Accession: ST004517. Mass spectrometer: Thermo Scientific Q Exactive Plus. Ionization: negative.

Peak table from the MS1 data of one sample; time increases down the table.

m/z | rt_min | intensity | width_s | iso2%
93.063 | 11.11 | 1.6e5 | 4 | -
407.014 | 11.11 | 1.5e5 | 4 | -
203.893 | 11.11 | 1.5e5 | 4 | -
466.265 | 11.11 | 1.4e5 | 5 | -
490.281 | 11.11 | 1.4e5 | 4 | -
413.200 | 11.11 | 1.3e5 | 4 | -
341.197 | 11.11 | 1.2e5 | 7 | -
327.218 | 11.11 | 1.1e5 | 4 | -
498.315 | 11.11 | 1.0e5 | 4 | -
113.573 | 11.11 | 1.0e5 | 4 | -
407.540 | 11.11 | 9.9e4 | 4 | -
204.144 | 11.11 | 9.8e4 | 3 | -
357.192 | 11.11 | 9.1e4 | 5 | -
836.585 | 11.11 | 9.1e4 | 5 | -
93.175 | 11.11 | 7.8e4 | 4 | -
445.114 | 11.13 | 8.7e5 | 3 | -
868.528 | 11.13 | 2.6e5 | 5 | -
97.439 | 11.13 | 1.8e5 | 4 | -
553.209 | 11.13 | 1.4e5 | 8 | -
465.321 | 11.13 | 1.3e5 | 4 | -
529.284 | 11.13 | 1.2e5 | 10 | -
332.154 | 11.13 | 1.2e5 | 4 | -
548.208 | 11.13 | 1.2e5 | 6 | -
835.557 | 11.13 | 1.1e5 | 5 | -
427.178 | 11.13 | 8.0e4 | 4 | -
492.258 | 11.14 | 8.0e5 | 7 | -
373.169 | 11.14 | 2.5e5 | 12 | -
465.238 | 11.15 | 1.2e5 | 7 | -
524.269 | 11.15 | 9.2e4 | 3 | -
215.010 | 11.16 | 2.7e5 | 737 | -
91.004 | 11.16 | 2.0e5 | 688 | -
514.277 | 11.16 | 1.7e5 | 7 | -
543.255 | 11.16 | 1.2e5 | 5 | -
511.236 | 11.16 | 8.8e4 | 4 | -
375.184 | 11.17 | 5.4e5 | 4 | -
540.336 | 11.17 | 1.3e5 | 3 | -
263.129 | 11.17 | 1.3e5 | 4 | -
331.249 | 11.17 | 1.0e5 | 4 | -
495.332 | 11.17 | 7.9e4 | 4 | -
879.580 | 11.18 | 6.6e5 | 5 | 18
